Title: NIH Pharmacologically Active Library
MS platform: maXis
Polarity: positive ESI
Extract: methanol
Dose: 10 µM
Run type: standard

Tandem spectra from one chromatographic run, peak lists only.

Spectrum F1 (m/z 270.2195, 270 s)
73.986   369; 115.057   1000; 116.061   443; 117.069   844; 118.075   467; 131.085   394; 134.941   459; 135.101   385; 142.040   451; 146.075   385; 147.084   402; 157.108   402; 167.078   418; 169.057   508; 179.085   361; 182.088   361; 185.095   402; 215.034   361

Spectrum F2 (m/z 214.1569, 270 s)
102.106   185; 124.009   179; 128.072   220; 133.096   208; 155.082   301; 156.083   515; 157.085   237; 158.095   173; 170.037   231; 170.100   237; 170.873   162; 171.103   1000; 172.111   260; 173.113   295; 184.109   480; 189.094   243; 209.043   191; 214.158   179

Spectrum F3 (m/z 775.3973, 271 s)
379.184   107; 399.192   1000; 400.198   330; 401.198   59; 417.205   206; 418.210   65

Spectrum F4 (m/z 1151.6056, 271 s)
399.193   1000; 400.196   256; 417.203   225; 418.206   50; 775.396   48

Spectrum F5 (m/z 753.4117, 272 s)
135.081   369; 161.096   275; 165.092   232; 189.125   185; 197.093   139; 237.125   249; 251.143   219; 279.174   1000; 280.176   181; 297.179   187; 303.173   210; 311.198   195; 321.182   375; 322.188   160; 339.191   510; 340.197   167; 357.202   362; 377.213   277

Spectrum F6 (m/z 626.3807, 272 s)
88.096   62; 121.062   83; 211.034   56; 227.146   54; 250.178   1000; 250.305   56; 251.137   78; 251.179   265; 279.176   61; 332.665   61; 339.190   58; 352.123   60; 357.206   54; 367.679   55; 376.175   175; 386.711   56; 395.154   134; 413.157   65

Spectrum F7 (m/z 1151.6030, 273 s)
399.194   1000; 400.197   204; 401.200   43; 417.204   139; 775.401   40

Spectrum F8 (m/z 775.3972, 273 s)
379.188   108; 399.193   1000; 400.196   307; 401.202   74; 417.206   278; 418.204   92

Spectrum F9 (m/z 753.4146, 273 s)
135.080   206; 136.083   107; 161.094   388; 173.096   95; 185.097   160; 237.124   192; 251.142   284; 279.173   1000; 280.177   210; 293.190   105; 297.183   153; 303.170   171; 321.183   580; 322.187   160; 339.194   496; 340.199   100; 357.204   319; 377.212   168

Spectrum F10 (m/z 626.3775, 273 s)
125.158   57; 230.089   65; 249.035   59; 249.173   60; 250.176   1000; 251.179   218; 321.186   81; 332.142   56; 339.183   58; 340.203   67; 352.183   57; 376.173   112; 376.674   82; 377.152   66; 385.124   57; 395.154   165; 413.157   62; 546.738   59

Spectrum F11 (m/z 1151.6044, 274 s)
399.194   1000; 400.197   168; 417.204   135

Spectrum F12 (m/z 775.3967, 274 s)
379.185   89; 399.193   1000; 400.196   178; 417.201   153; 418.205   46

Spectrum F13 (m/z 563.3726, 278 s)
239.852   30; 251.797   32; 309.882   30; 314.772   26; 332.218   31; 348.015   41; 370.068   28; 395.473   25; 434.939   25; 443.243   31; 453.937   30; 466.568   28; 466.667   27; 481.889   28; 482.291   29; 533.716   29; 540.464   34; 563.377   1000

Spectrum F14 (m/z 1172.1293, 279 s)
92.880   81; 96.021   70; 132.989   116; 138.983   76; 204.049   92; 250.177   100; 251.125   1000; 252.129   151; 356.890   78; 666.801   70; 682.662   96; 727.559   74; 739.764   94; 745.862   72; 747.798   70; 766.892   85; 923.771   76; 943.994   100

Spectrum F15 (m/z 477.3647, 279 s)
102.958   102; 158.889   71; 164.794   71; 189.062   75; 204.103   88; 228.179   80; 231.950   84; 250.176   1000; 251.126   68; 251.178   175; 252.195   134; 266.076   77; 273.932   89; 303.064   79; 327.865   89; 332.861   139; 415.864   77; 475.340   77

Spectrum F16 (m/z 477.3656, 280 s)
65.014   106; 72.101   137; 79.995   83; 117.855   90; 175.086   114; 182.097   111; 191.897   98; 200.060   103; 240.774   85; 243.960   93; 250.178   1000; 251.181   209; 313.167   114; 318.096   88; 334.872   111; 351.246   88; 365.128   106; 377.433   109

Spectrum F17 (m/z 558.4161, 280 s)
136.977   696; 220.929   750; 247.927   964; 259.937   929; 266.158   714; 330.172   804; 385.964   714; 394.856   768; 395.482   911; 398.936   1000; 405.702   750; 442.481   857; 456.732   786; 467.239   696; 476.274   732; 478.979   732; 495.852   893; 498.302   732

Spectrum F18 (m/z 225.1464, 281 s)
95.085   203; 109.102   211; 110.960   236; 116.947   211; 120.952   245; 121.068   203; 122.071   228; 124.993   249; 134.076   203; 138.961   198; 149.094   350; 166.962   228; 170.102   215; 171.103   1000; 177.090   291; 184.966   316; 195.099   325; 225.146   359

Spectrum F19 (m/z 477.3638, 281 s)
101.003   106; 128.956   122; 173.113   114; 177.024   117; 183.054   111; 186.822   101; 222.972   128; 250.100   158; 250.179   1000; 250.215   111; 251.183   147; 259.100   117; 264.847   128; 326.860   139; 330.117   130; 368.874   136; 429.283   117; 435.853   117

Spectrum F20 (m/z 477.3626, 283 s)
55.891   182; 106.039   106; 134.096   119; 135.001   152; 142.881   76; 227.122   176; 250.179   1000; 251.178   209; 251.206   205; 253.112   136; 255.152   169; 265.174   129; 291.992   152; 305.129   122; 312.854   126; 328.138   79; 352.949   132; 377.123   136

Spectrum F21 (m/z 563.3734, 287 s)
139.074   180; 221.074   222; 265.927   165; 309.133   160; 324.869   191; 328.146   155; 341.232   242; 345.214   196; 349.424   330; 350.936   180; 368.450   196; 414.335   273; 425.999   278; 439.926   206; 487.186   222; 544.214   191; 561.360   412; 563.368   1000

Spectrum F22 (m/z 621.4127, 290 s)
172.106   180; 203.070   184; 224.001   180; 236.902   189; 238.876   214; 262.079   243; 321.210   194; 325.052   228; 339.176   180; 352.919   219; 356.330   228; 403.217   209; 454.871   238; 466.942   199; 496.712   219; 581.786   257; 588.189   238; 621.418   1000

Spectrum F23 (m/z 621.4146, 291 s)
113.951   70; 155.064   60; 244.025   64; 277.027   66; 280.917   64; 351.011   81; 377.912   62; 385.878   81; 404.981   64; 415.255   62; 448.125   70; 487.326   76; 489.808   121; 496.814   64; 503.103   85; 574.946   62; 619.394   68; 621.419   1000

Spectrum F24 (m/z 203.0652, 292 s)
96.936   200; 99.874   54; 115.049   468; 117.068   215; 124.003   181; 130.027   195; 141.057   190; 150.945   200; 153.916   244; 163.058   166; 170.055   229; 171.056   215; 176.061   171; 183.062   1000; 184.061   181; 186.040   215; 188.043   244; 201.052   585

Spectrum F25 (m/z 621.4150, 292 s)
118.999   42; 145.102   34; 155.061   38; 217.854   35; 263.075   43; 271.044   51; 330.186   48; 380.125   35; 389.247   37; 392.861   37; 418.860   34; 429.758   35; 470.475   38; 487.348   53; 487.832   34; 519.606   34; 523.807   37; 621.415   1000

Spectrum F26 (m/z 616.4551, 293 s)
133.979   877; 184.176   653; 203.070   775; 237.070   673; 244.930   939; 287.001   673; 300.891   816; 356.927   694; 369.865   735; 375.887   796; 415.259   1000; 416.895   714; 468.845   653; 481.395   694; 501.737   673; 570.930   775; 594.942   837; 606.694   857

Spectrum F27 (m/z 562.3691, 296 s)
123.116   702; 124.083   791; 145.042   776; 155.076   612; 219.175   642; 254.974   597; 259.084   672; 262.140   642; 292.132   657; 349.160   791; 352.885   746; 362.267   1000; 369.211   612; 377.003   821; 378.923   687; 432.489   642; 448.079   597; 464.129   642

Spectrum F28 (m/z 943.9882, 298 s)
180.984   226; 207.043   226; 276.891   221; 321.239   221; 495.068   236; 500.916   750; 502.918   1000; 502.973   264; 503.923   668; 504.917   539; 505.918   293; 551.028   260; 584.016   269; 590.189   250; 613.405   226; 628.826   245; 940.916   260; 943.975   610

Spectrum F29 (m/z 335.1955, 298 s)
119.081   187; 140.139   203; 149.041   715; 165.062   207; 166.065   321; 178.072   252; 185.055   248; 192.095   236; 196.925   252; 207.100   215; 208.114   337; 247.128   207; 260.139   207; 262.161   305; 278.055   211; 278.189   293; 320.237   1000; 333.164   256

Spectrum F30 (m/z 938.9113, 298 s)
173.986   80; 180.983   125; 315.093   91; 324.963   110; 332.962   78; 334.942   125; 336.939   128; 338.931   116; 342.376   93; 449.720   98; 466.972   81; 498.921   585; 499.933   271; 500.920   1000; 501.929   339; 502.918   462; 503.913   90; 504.924   98

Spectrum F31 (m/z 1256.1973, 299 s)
199.132   301; 333.191   301; 334.166   281; 335.190   281; 681.405   329; 792.098   260; 802.698   267; 827.146   267; 876.093   308; 892.253   274; 908.716   301; 918.341   267; 943.984   1000; 945.002   671; 989.340   301; 990.567   274; 1033.539   274; 1127.721   267

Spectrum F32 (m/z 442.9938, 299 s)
57.031   92; 68.071   80; 132.026   87; 145.005   199; 145.095   80; 155.858   83; 173.976   94; 180.987   824; 181.986   142; 182.984   1000; 183.986   224; 184.984   137; 258.022   107; 259.010   82; 270.000   76; 363.884   85; 440.003   140; 441.005   76

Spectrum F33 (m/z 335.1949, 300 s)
91.049   109; 105.068   124; 115.054   126; 116.064   323; 131.069   100; 133.088   206; 146.105   97; 149.041   621; 150.037   102; 154.161   179; 165.059   153; 166.067   173; 206.110   109; 208.115   316; 262.160   119; 270.212   99; 278.190   427; 320.240   1000

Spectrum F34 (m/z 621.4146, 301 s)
172.070   250; 202.061   261; 270.104   170; 291.938   340; 303.029   250; 309.074   176; 315.115   218; 318.214   266; 334.155   170; 342.855   170; 346.169   170; 434.159   186; 458.810   181; 478.113   218; 537.415   250; 579.269   186; 619.402   271; 621.408   1000

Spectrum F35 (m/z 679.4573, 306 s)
143.119   36; 169.078   35; 276.892   38; 276.918   43; 331.269   35; 340.945   43; 353.091   36; 367.061   37; 393.457   34; 394.840   42; 446.257   46; 488.589   34; 492.441   33; 508.124   37; 603.464   52; 606.636   36; 671.254   33; 679.458   1000

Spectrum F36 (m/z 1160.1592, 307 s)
79.952   169; 99.109   134; 237.101   161; 237.143   177; 237.185   213; 239.159   1000; 240.160   181; 241.074   142; 242.070   201; 242.157   150; 473.286   146; 572.187   146; 819.573   154; 925.969   157; 936.922   146; 943.994   413; 945.005   146; 986.763   185

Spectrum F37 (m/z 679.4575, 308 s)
328.849   30; 331.226   30; 375.853   27; 381.749   29; 392.778   31; 418.804   30; 421.076   27; 425.929   30; 450.801   28; 457.290   27; 483.249   35; 509.862   29; 513.983   27; 522.656   30; 608.544   27; 616.406   27; 622.494   33; 679.457   1000

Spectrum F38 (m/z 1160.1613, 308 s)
44.942   204; 54.918   291; 93.029   209; 151.104   189; 233.158   257; 237.184   209; 239.159   1000; 240.163   199; 241.056   184; 244.884   194; 257.182   204; 316.115   219; 597.752   219; 696.739   194; 738.520   223; 904.719   209; 938.067   219; 943.999   451

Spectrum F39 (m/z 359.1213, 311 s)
108.047   176; 156.816   173; 168.075   732; 171.100   203; 182.097   278; 196.077   190; 196.105   268; 210.095   512; 211.098   281; 226.086   688; 242.079   376; 271.057   190; 285.102   485; 286.131   176; 317.087   542; 318.095   278; 331.091   1000; 359.122   186

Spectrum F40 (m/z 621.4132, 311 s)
107.966   404; 114.975   290; 170.939   298; 179.941   307; 192.098   368; 258.898   377; 283.059   316; 293.194   298; 304.837   342; 355.864   290; 400.970   456; 437.176   395; 442.079   395; 448.796   465; 483.844   333; 561.350   272; 619.379   333; 621.414   1000

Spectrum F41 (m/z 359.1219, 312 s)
168.081   352; 171.105   152; 182.093   210; 183.101   123; 198.087   129; 210.091   331; 211.092   212; 212.072   238; 226.085   609; 227.089   119; 228.100   145; 240.098   373; 242.082   116; 254.082   117; 285.100   274; 317.089   465; 331.091   1000; 332.093   115

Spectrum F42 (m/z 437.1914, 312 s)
169.024   94; 189.166   87; 202.942   73; 203.038   64; 225.139   61; 229.073   63; 238.080   70; 243.102   64; 259.084   63; 263.159   71; 283.796   94; 303.117   112; 304.123   138; 363.940   89; 374.731   73; 427.763   84; 435.163   84; 437.190   1000

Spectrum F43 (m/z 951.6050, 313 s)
164.094   72; 246.944   72; 254.196   75; 255.801   60; 260.820   68; 277.882   60; 282.751   78; 303.119   87; 307.257   60; 407.111   94; 437.113   94; 437.193   1000; 437.249   73; 438.197   345; 439.198   134; 553.793   62; 653.942   62; 820.005   68

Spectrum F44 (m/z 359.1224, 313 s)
167.068   162; 168.081   533; 182.093   173; 198.089   139; 210.092   172; 211.095   151; 212.072   217; 215.096   130; 226.084   495; 240.100   321; 241.101   148; 242.080   266; 268.097   150; 285.100   522; 286.103   124; 317.087   319; 331.092   1000; 332.095   210

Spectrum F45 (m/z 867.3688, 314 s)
217.103   50; 225.828   50; 282.855   52; 304.076   53; 367.969   53; 382.792   68; 430.488   57; 435.230   64; 438.188   55; 453.163   1000; 453.488   63; 453.806   61; 454.170   509; 455.165   299; 539.017   52; 660.725   56; 670.182   59; 683.302   51

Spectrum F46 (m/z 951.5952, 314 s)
242.963   105; 365.206   107; 375.664   92; 378.783   88; 391.832   103; 437.189   1000; 438.193   530; 438.912   88; 439.197   135; 441.213   94; 488.149   96; 537.387   88; 538.370   105; 622.241   92; 686.099   90; 702.857   90; 758.756   90; 820.553   92

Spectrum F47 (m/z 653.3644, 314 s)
119.094   207; 188.958   140; 199.990   154; 221.151   179; 224.962   147; 240.157   186; 287.068   144; 297.147   221; 336.714   182; 349.049   179; 353.057   193; 368.897   140; 370.313   151; 437.190   1000; 438.197   221; 439.199   288; 445.084   165; 473.580   144

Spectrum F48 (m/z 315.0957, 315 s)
152.064   206; 153.072   251; 180.081   406; 196.083   257; 198.087   230; 208.078   391; 210.091   528; 211.092   236; 226.086   1000; 241.071   248; 243.086   248; 253.077   248; 255.084   230; 262.056   224; 268.096   304; 269.101   257; 285.056   263; 298.088   224

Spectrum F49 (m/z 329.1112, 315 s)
168.080   785; 171.101   366; 180.081   336; 182.093   556; 197.076   328; 198.089   543; 207.066   444; 208.072   521; 210.089   521; 211.105   427; 226.084   797; 240.058   341; 254.081   1000; 255.092   405; 256.091   526; 284.076   323; 285.061   470; 287.080   319

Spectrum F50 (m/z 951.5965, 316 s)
77.032   246; 130.071   292; 159.090   246; 161.932   298; 324.074   298; 329.115   374; 351.141   263; 365.164   281; 383.118   1000; 404.865   251; 435.080   281; 436.913   257; 437.191   743; 482.886   281; 492.786   281; 553.423   251; 661.871   263; 694.172   298

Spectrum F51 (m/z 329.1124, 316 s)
168.079   308; 182.095   233; 183.102   187; 198.089   227; 208.072   331; 209.082   171; 210.091   389; 212.070   228; 226.085   969; 227.085   243; 241.073   189; 253.070   228; 254.078   1000; 255.085   586; 284.077   229; 285.062   251; 287.078   573; 301.080   290

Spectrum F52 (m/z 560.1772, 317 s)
198.184   148; 283.071   330; 301.082   164; 312.112   307; 315.097   1000; 316.104   342; 329.112   970; 330.113   251; 341.048   141; 355.033   250; 357.036   141; 369.049   283; 371.058   180; 372.066   237; 373.040   195; 385.066   260; 387.065   188; 389.065   215

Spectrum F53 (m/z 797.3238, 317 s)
194.892   42; 285.721   44; 304.118   46; 315.100   68; 324.686   49; 329.115   69; 344.224   46; 360.138   43; 383.119   106; 390.132   50; 395.172   46; 419.109   48; 420.271   42; 433.902   42; 437.106   66; 437.191   1000; 438.190   223; 441.287   46

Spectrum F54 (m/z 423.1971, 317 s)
68.992   127; 141.057   130; 197.062   115; 260.014   144; 262.017   122; 268.098   110; 273.968   130; 283.057   161; 283.113   112; 301.109   132; 315.104   135; 323.039   132; 329.098   164; 329.106   159; 332.098   115; 339.044   149; 369.052   137; 423.196   1000

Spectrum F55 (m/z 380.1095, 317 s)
181.094   321; 208.082   324; 210.089   354; 211.099   305; 226.085   550; 241.064   473; 243.085   265; 254.080   361; 255.085   377; 263.027   404; 268.094   427; 270.100   271; 287.067   275; 301.080   708; 302.077   281; 303.081   301; 315.093   821; 329.113   1000

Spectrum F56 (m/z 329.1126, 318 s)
102.048   230; 168.081   225; 182.094   314; 183.098   209; 208.075   387; 209.081   317; 210.089   529; 211.094   280; 212.069   314; 226.087   1000; 242.081   225; 253.076   301; 254.083   513; 255.085   704; 284.078   471; 285.065   563; 287.078   631; 301.082   751

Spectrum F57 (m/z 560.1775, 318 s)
158.957   279; 217.108   321; 235.061   279; 241.046   285; 269.102   315; 297.068   345; 309.052   352; 315.099   1000; 316.092   297; 317.011   333; 329.108   958; 330.115   540; 331.115   424; 339.016   527; 369.047   315; 374.037   321; 385.079   339; 407.082   297

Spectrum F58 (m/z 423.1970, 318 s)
128.063   230; 155.034   246; 161.004   309; 169.850   241; 174.094   230; 174.791   230; 185.120   230; 189.125   262; 195.072   246; 216.991   225; 226.087   351; 240.898   230; 251.055   330; 281.163   220; 295.153   257; 330.110   351; 389.016   225; 423.200   1000

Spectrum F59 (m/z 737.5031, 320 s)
156.951   104; 264.983   87; 278.211   111; 319.816   98; 326.888   76; 332.214   78; 376.783   89; 383.126   73; 389.232   76; 395.825   104; 407.022   96; 444.173   93; 487.370   124; 492.909   98; 501.305   104; 538.416   80; 685.160   82; 737.497   1000

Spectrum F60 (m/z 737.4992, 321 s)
225.048   83; 225.114   92; 226.951   84; 230.074   88; 240.178   81; 268.158   88; 273.165   77; 275.013   77; 284.897   73; 305.908   77; 312.276   77; 332.058   77; 408.928   79; 437.229   83; 541.760   96; 588.150   83; 676.989   75; 737.494   1000

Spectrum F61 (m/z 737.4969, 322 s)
223.100   99; 278.042   86; 298.996   99; 310.868   76; 311.138   80; 323.282   78; 333.071   76; 346.899   92; 403.145   80; 438.196   82; 445.218   76; 484.453   73; 536.925   80; 593.554   105; 607.371   94; 641.083   73; 697.774   76; 737.501   1000

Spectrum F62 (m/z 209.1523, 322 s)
103.057   261; 105.072   417; 106.078   206; 107.081   289; 109.098   206; 122.071   256; 123.113   261; 133.099   267; 135.954   228; 139.114   233; 148.103   217; 163.147   272; 164.082   300; 167.109   183; 179.103   400; 184.073   239; 194.131   189; 209.152   1000

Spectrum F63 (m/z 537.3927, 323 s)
98.977   251; 119.088   246; 266.986   203; 295.188   187; 311.314   208; 319.169   198; 320.896   230; 323.086   241; 335.083   251; 357.006   187; 359.255   214; 371.221   203; 376.857   193; 380.808   257; 426.258   262; 458.022   219; 493.157   198; 537.386   1000

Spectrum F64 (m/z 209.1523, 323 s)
101.129   149; 105.067   396; 109.096   436; 119.079   267; 120.157   99; 134.939   495; 138.064   436; 138.966   495; 153.085   505; 162.107   327; 164.089   406; 179.106   911; 180.107   307; 186.221   297; 193.120   149; 194.130   1000; 195.125   426; 209.149   604

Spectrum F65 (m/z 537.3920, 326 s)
109.098   235; 132.071   241; 236.893   230; 260.139   342; 276.915   214; 283.180   171; 299.161   267; 304.851   187; 324.880   150; 340.930   187; 341.927   177; 361.015   208; 369.207   155; 382.254   187; 390.045   193; 433.198   283; 508.928   177; 537.393   1000

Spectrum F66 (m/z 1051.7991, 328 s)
114.106   204; 126.026   213; 129.052   369; 133.977   169; 375.170   191; 414.230   222; 438.187   173; 490.835   169; 521.987   182; 537.392   1000; 538.398   262; 539.402   244; 640.655   191; 696.229   293; 815.856   289; 884.342   204; 907.451   173; 943.985   191

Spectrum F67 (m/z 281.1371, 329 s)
94.044   62; 103.055   295; 119.086   280; 133.068   1000; 133.089   187; 134.072   197; 155.988   181; 175.057   212; 178.939   145; 181.128   119; 185.125   290; 196.108   233; 202.008   223; 203.138   140; 205.046   244; 226.828   181; 264.158   171

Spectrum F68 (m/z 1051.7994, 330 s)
129.053   349; 369.200   169; 382.979   221; 389.880   201; 434.400   173; 475.033   189; 537.394   1000; 538.387   434; 539.401   157; 540.397   149; 540.784   157; 616.752   161; 622.852   209; 637.210   165; 700.753   165; 769.679   193; 922.001   157; 1049.205   177

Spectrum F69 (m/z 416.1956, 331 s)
103.051   176; 105.068   247; 131.008   176; 133.065   1000; 134.068   659; 134.092   172; 159.995   152; 191.883   186; 196.080   166; 232.002   159; 236.091   247; 247.933   169; 249.104   169; 251.114   240; 263.124   155; 270.962   220; 276.124   155; 278.155   155

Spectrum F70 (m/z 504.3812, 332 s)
75.029   445; 92.056   414; 117.068   984; 118.073   430; 121.103   430; 129.068   844; 130.076   461; 143.086   1000; 171.114   422; 197.136   430; 203.107   414; 219.163   422; 296.243   414; 317.138   430; 416.469   438; 468.357   938; 486.374   703; 487.380   609

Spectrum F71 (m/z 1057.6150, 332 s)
160.129   65; 180.013   62; 240.305   76; 323.163   64; 426.081   59; 433.203   101; 503.317   57; 532.190   65; 536.183   62; 537.287   70; 537.391   1000; 538.398   297; 539.386   65; 540.395   58; 543.210   130; 545.206   65; 788.684   61; 861.912   64

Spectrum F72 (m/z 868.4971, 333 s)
183.033   41; 371.720   45; 385.765   51; 531.126   53; 537.308   58; 537.391   1000; 538.392   440; 539.391   128; 539.460   48; 540.391   71; 543.217   60; 559.183   42; 621.015   44

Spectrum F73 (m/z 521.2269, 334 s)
77.976   436; 116.118   515; 135.080   555; 171.079   1000; 192.996   456; 215.104   485; 217.103   495; 221.090   436; 242.929   465; 243.112   446; 249.132   495; 260.123   446; 262.140   871; 267.048   456; 279.184   525; 312.136   505; 316.203   485; 376.907   446

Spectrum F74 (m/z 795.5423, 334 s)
129.953   181; 152.947   173; 226.948   168; 362.908   186; 401.113   173; 420.781   173; 433.218   212; 437.196   212; 440.281   177; 459.173   199; 465.193   164; 468.405   252; 521.087   186; 530.507   226; 538.093   186; 619.265   177; 768.099   173; 795.544   1000
